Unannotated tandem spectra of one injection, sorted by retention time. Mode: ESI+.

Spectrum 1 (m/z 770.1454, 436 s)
mzs: [184.0732, 629.5442, 504.3418, 751.6219, 506.3573, 768.1199]
intensities: [100, 43, 4, 3, 2, 2]

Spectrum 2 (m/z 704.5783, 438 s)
mzs: [563.5323, 340.2927, 341.2959, 339.2893, 365.2639, 314.2776, 313.2729, 364.2609, 366.2669, 315.2797, 391.2796, 392.2838, 390.2761, 562.5253]
intensities: [100, 85, 60, 53, 38, 35, 27, 25, 23, 19, 18, 15, 10, 10]

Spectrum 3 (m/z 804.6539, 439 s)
mzs: [746.6024, 804.6520, 184.0732]
intensities: [100, 18, 16]

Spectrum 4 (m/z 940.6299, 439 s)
mzs: [746.6027, 940.6279, 184.0736]
intensities: [100, 21, 11]

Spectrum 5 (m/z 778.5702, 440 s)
mzs: [778.5674, 389.3040, 390.2769, 637.5517, 512.3107, 386.2762, 760.5569, 387.2791, 292.2989, 385.2730, 393.2945, 464.3115, 776.0782]
intensities: [100, 90, 43, 40, 8, 5, 4, 3, 3, 3, 2, 2, 2]

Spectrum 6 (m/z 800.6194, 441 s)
mzs: [800.6154, 782.6354, 603.5297, 184.0731, 620.5820, 602.5739, 341.3039, 339.2886, 337.2725, 621.5422, 619.5808, 601.5709, 638.5984, 263.2552]
intensities: [100, 43, 20, 15, 13, 9, 7, 7, 6, 5, 3, 3, 3, 2]

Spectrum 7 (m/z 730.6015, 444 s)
mzs: [340.2935, 339.2900, 589.5455, 341.2964, 391.2807, 392.2836, 390.2769, 588.5424, 712.5533, 463.3016, 464.3052, 587.5391, 728.2219, 462.2967]
intensities: [100, 74, 73, 70, 63, 41, 41, 12, 10, 9, 9, 7, 4, 4]

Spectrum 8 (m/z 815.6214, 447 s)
mzs: [815.6326, 780.6293, 798.6393, 184.0733, 618.5757, 600.5660, 728.5540, 262.2516, 339.2892, 185.0766, 588.5705, 636.5864, 390.2756, 587.5367]
intensities: [100, 43, 25, 18, 16, 12, 11, 4, 3, 3, 2, 2, 2, 1]

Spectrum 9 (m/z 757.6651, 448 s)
mzs: [739.6227, 577.5723, 264.2688, 265.2719, 559.5616, 576.5693, 595.5827, 282.2782, 561.5740, 558.5598, 547.5607, 252.2684, 283.2831]
intensities: [100, 48, 21, 16, 14, 9, 7, 3, 3, 3, 3, 2, 2]

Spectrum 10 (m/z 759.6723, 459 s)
mzs: [597.5973, 579.5877, 184.0733, 596.5959, 578.5840, 741.6320, 284.2937, 285.2986, 561.5768, 312.3267]
intensities: [100, 68, 57, 18, 15, 4, 4, 3, 3, 2]

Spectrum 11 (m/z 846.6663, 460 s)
mzs: [788.6102, 661.6074, 184.0735]
intensities: [100, 92, 12]

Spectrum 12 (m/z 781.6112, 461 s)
mzs: [640.5712, 418.3392, 390.3071, 392.3216, 417.3364, 391.3197, 389.3036, 364.2601, 393.2968, 365.2637, 391.2792, 763.5815, 639.5666, 541.3480]
intensities: [100, 69, 68, 63, 51, 45, 43, 23, 16, 15, 10, 10, 8, 4]

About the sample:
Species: Mus musculus
This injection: treatment: control diet; strain: BKS (C57BLKS/J); material: sciatic nerve; genotype: wild type; time: 36 weeks of age; method: QTOF positive mode
Study: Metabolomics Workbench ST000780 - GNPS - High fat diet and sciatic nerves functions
